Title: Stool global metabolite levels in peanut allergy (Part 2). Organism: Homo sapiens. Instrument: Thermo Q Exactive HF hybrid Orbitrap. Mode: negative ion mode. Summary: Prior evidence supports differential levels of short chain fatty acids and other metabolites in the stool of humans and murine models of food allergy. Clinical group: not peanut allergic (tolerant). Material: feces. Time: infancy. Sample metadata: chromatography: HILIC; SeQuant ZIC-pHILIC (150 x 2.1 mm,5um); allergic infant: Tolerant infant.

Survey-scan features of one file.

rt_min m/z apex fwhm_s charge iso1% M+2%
6.18 571.1406 3.4e4 15 - - -
6.18 254.0306 3.0e4 17 - - -
6.18 162.0483 3.0e4 33 - - -
6.18 93.0180 3.0e4 17 - - -
6.18 215.1032 2.9e4 14 - - -
6.20 184.0610 5.2e4 9 - - -
6.20 207.0496 3.7e4 15 - - -
6.20 184.0970 3.4e4 14 - - -
6.20 104.0160 3.3e4 17 - - -
6.22 182.0272 1.8e5 27 - - -
6.22 205.0711 5.5e4 6 - - -
6.22 358.1980 5.4e4 58 - - -
6.22 91.0389 5.2e4 27 - - -
6.22 142.0616 5.2e4 13 - - -
6.22 374.2333 3.9e4 15 - - -
6.22 147.0648 3.9e4 5 - - -
6.22 92.0244 3.5e4 10 - - -
6.24 110.9746 1.6e5 10 - - -
6.24 372.2139 9.8e4 26 - - -
6.24 208.0607 9.6e4 12 - - -
6.24 144.0289 6.6e4 23 - - -
6.24 230.0889 6.6e4 14 - - -
6.24 536.3230 5.3e4 5 - - -
6.24 135.0444 4.9e4 10 - - -
6.24 142.0609 4.6e4 9 - - -
6.24 107.8819 3.9e4 5 - - -
6.26 218.1610 1.4e5 18 - - -
6.26 570.1393 1.1e5 39 - - -
6.26 221.0926 1.0e5 16 - - -
6.26 121.0287 1.0e5 12 - - -
6.26 192.9125 9.3e4 7 - - -
6.26 119.0164 5.7e4 15 - - -
6.26 194.9094 5.0e4 12 - - -
6.26 330.0859 5.0e4 14 - - -
6.26 180.0659 4.9e4 24 - - -
6.26 129.0913 4.5e4 6 - - -
6.28 177.0223 1.3e5 8 - - -
6.28 489.1541 9.9e4 9 - - -
6.28 220.1068 8.4e4 20 - - -
6.28 103.9979 5.2e4 53 - - -
6.28 95.9790 5.0e4 38 - - -
6.28 160.0062 4.9e4 8 - - -
6.30 195.0326 1.6e5 23 - - -
6.32 110.9748 1.1e5 6 - - -
6.32 88.0392 8.9e4 7 - - -
6.32 91.0541 5.1e4 5 - - -
6.32 219.1002 4.7e4 15 - - -
6.35 258.1457 1.9e5 29 1 9 -
6.35 240.0848 1.5e5 18 - - -
6.35 124.0058 1.0e5 14 - - -
6.35 230.0880 8.9e4 28 - - -
6.35 87.0296 7.3e4 13 - - -
6.35 138.5587 2.9e4 8 - - -
6.37 147.0652 1.8e5 14 - - -
6.37 124.0065 1.4e5 14 - - -
6.37 174.0976 1.2e5 15 - - -
6.37 142.0501 9.9e4 6 - - -
6.37 267.6571 7.2e4 7 - - -
6.37 343.1178 6.3e4 9 - - -
6.37 96.2247 3.5e4 18 - - -
6.37 86.3625 3.5e4 20 - - -
6.37 107.8784 3.4e4 12 - - -
6.37 121.7800 3.1e4 15 - - -
6.37 96.2226 3.1e4 22 - - -
6.37 121.7822 2.9e4 18 - - -
6.40 130.0653 1.9e5 9 - - -
6.40 172.0607 1.3e5 20 - - -
6.40 110.9570 1.2e5 9 - - -
6.40 144.0295 1.2e5 17 - - -
6.40 171.1383 7.0e4 52 - - -
6.40 422.1666 3.8e4 12 - - -
6.40 107.8773 3.7e4 14 - - -
6.40 130.0497 3.4e4 13 - - -
6.40 86.3608 3.1e4 24 - - -
6.40 146.0238 3.1e4 21 - - -
6.40 184.4723 3.1e4 7 - - -
6.40 77.9392 3.0e4 18 - - -
6.40 159.0648 2.9e4 22 - - -
6.43 247.0455 2.0e5 21 - - -
6.43 632.2402 1.8e5 12 1 15 -
6.43 73.0209 1.5e5 13 - - -
6.43 163.0603 1.3e5 10 - - -
6.43 393.1877 1.1e5 13 - - -
6.43 165.0408 9.3e4 16 - - -
6.43 288.1566 8.0e4 23 - - -
6.43 345.2102 7.4e4 24 - - -
6.43 229.0984 6.5e4 6 - - -
6.43 114.0551 5.6e4 18 - - -
6.43 525.1450 4.2e4 22 - - -
6.43 179.0994 3.5e4 19 - - -
6.43 175.0523 3.4e4 10 - - -
6.43 185.6023 3.3e4 20 - - -
6.43 146.0814 3.1e4 20 - - -
6.43 105.0547 3.0e4 10 - - -
6.43 77.9430 2.9e4 22 - - -
6.45 73.0358 1.3e5 13 - - -
6.45 73.0064 1.1e5 15 - - -
6.45 73.0528 1.1e5 7 - - -
6.45 397.1713 7.5e4 27 - - -
6.45 421.2598 7.5e4 18 - - -
6.45 129.0183 6.6e4 15 - - -
6.45 111.0071 6.6e4 10 - - -
6.45 227.1286 6.5e4 17 - - -
6.45 188.0557 4.6e4 14 - - -
6.48 174.0965 1.4e5 20 - - -
6.48 206.0450 1.1e5 10 - - -
6.48 283.1183 1.1e5 18 - - -
6.48 250.1041 8.9e4 5 - - -
6.48 169.0167 5.5e4 13 - - -
6.48 77.7643 4.8e4 17 - - -
6.50 244.1301 1.5e5 20 - - -
6.50 215.1283 7.4e4 15 - - -
6.50 202.0713 7.4e4 7 - - -
6.50 223.0971 6.2e4 9 - - -
6.50 235.0722 5.9e4 6 - - -
6.50 237.0726 5.5e4 6 - - -
6.50 107.0597 5.2e4 27 - - -
6.50 107.8749 4.5e4 14 - - -
6.52 93.0334 1.7e5 13 - - -
6.52 121.0287 1.3e5 23 - - -
6.52 163.0607 9.0e4 38 - - -
6.52 213.1240 8.0e4 21 - - -
6.52 205.0709 7.7e4 12 - - -
6.52 302.0649 5.9e4 5 - - -
6.52 116.0707 5.8e4 13 - - -
6.52 277.0928 5.5e4 20 - - -
6.52 345.1775 4.7e4 23 - - -
6.52 581.1580 4.6e4 15 - - -
6.55 96.9688 6.8e4 11 - - -
6.55 432.2425 4.5e4 20 - - -
6.55 251.1120 4.5e4 23 - - -
6.55 283.0492 3.9e4 11 - - -
6.55 124.0007 3.7e4 21 - - -
6.55 287.1497 3.1e4 9 - - -
6.55 89.0493 2.9e4 9 - - -
6.55 102.0550 2.9e4 15 - - -
6.55 74.9904 2.9e4 11 - - -
6.57 147.0656 1.8e5 28 - - -
6.57 84.9498 9.0e4 12 - - -
6.57 135.0442 5.2e4 14 - - -
6.57 588.2142 5.0e4 8 - - -
6.57 123.9010 4.6e4 27 - - -
6.57 447.0935 3.3e4 8 - - -
6.59 497.0910 1.5e5 12 1 21 34
6.59 84.9502 7.3e4 8 - - -
6.59 169.0612 6.3e4 20 - - -
6.59 115.0392 4.6e4 8 - - -
6.59 122.9669 4.1e4 11 - - -
6.59 181.0934 3.9e4 14 - - -
6.62 580.1553 1.5e5 15 - - -
6.62 431.2217 3.2e4 24 - - -
6.64 173.0812 1.5e5 20 - - -
6.64 93.0002 1.3e5 17 - - -
6.64 135.0444 9.0e4 36 - - -
6.64 175.0243 7.9e4 14 - - -
6.64 130.0863 7.7e4 19 - - -
6.64 206.9963 6.1e4 16 - - -
6.64 617.1933 5.4e4 11 - - -
6.64 595.1882 5.4e4 9 - - -
6.64 106.0401 5.2e4 8 - - -
6.64 177.0222 4.7e4 12 - - -
6.64 424.0922 4.2e4 20 - - -
6.64 252.0817 4.2e4 17 - - -
6.64 113.0539 4.0e4 16 - - -
6.64 112.0291 3.0e4 14 - - -
6.67 238.0719 9.5e4 16 - - -
6.67 90.9702 6.7e4 28 - - -
6.67 204.0694 6.2e4 16 - - -
6.67 117.0548 6.0e4 26 - - -
6.67 181.0950 3.7e4 10 - - -
6.67 216.0872 3.6e4 22 - - -
6.70 73.0172 1.9e5 8 - - -
6.70 88.0475 7.6e4 31 - - -
6.70 85.0283 5.9e4 11 - - -
6.70 119.0163 5.0e4 19 - - -
6.70 198.0814 4.1e4 7 - - -
6.70 87.0588 4.1e4 30 - - -
6.70 129.0547 3.8e4 15 - - -
6.70 495.2088 3.6e4 19 - - -
6.70 201.0877 2.8e4 12 - - -
6.73 142.0502 5.3e4 22 - - -
6.73 114.0550 4.1e4 12 - - -
6.73 102.0550 3.7e4 11 - - -
6.73 274.1409 3.0e4 23 - - -
6.75 338.9779 1.8e5 11 - - -
6.75 106.0401 8.8e4 6 - - -
6.75 101.0234 7.5e4 13 - - -
6.75 224.0674 5.1e4 17 - - -
6.75 174.9853 4.6e4 51 - - -
6.75 827.2668 4.1e4 23 1 29 -
6.75 297.2435 3.9e4 21 - - -
6.75 199.0607 3.7e4 24 - - -
6.75 173.0925 3.6e4 17 - - -
6.75 145.0690 3.2e4 21 - - -
6.75 218.1231 3.2e4 8 - - -
6.75 315.1672 3.1e4 75 - - -
6.75 271.1554 2.9e4 14 - - -
6.75 129.0186 2.9e4 13 - - -
6.75 160.0396 2.9e4 14 - - -
6.75 221.0662 2.8e4 11 - - -
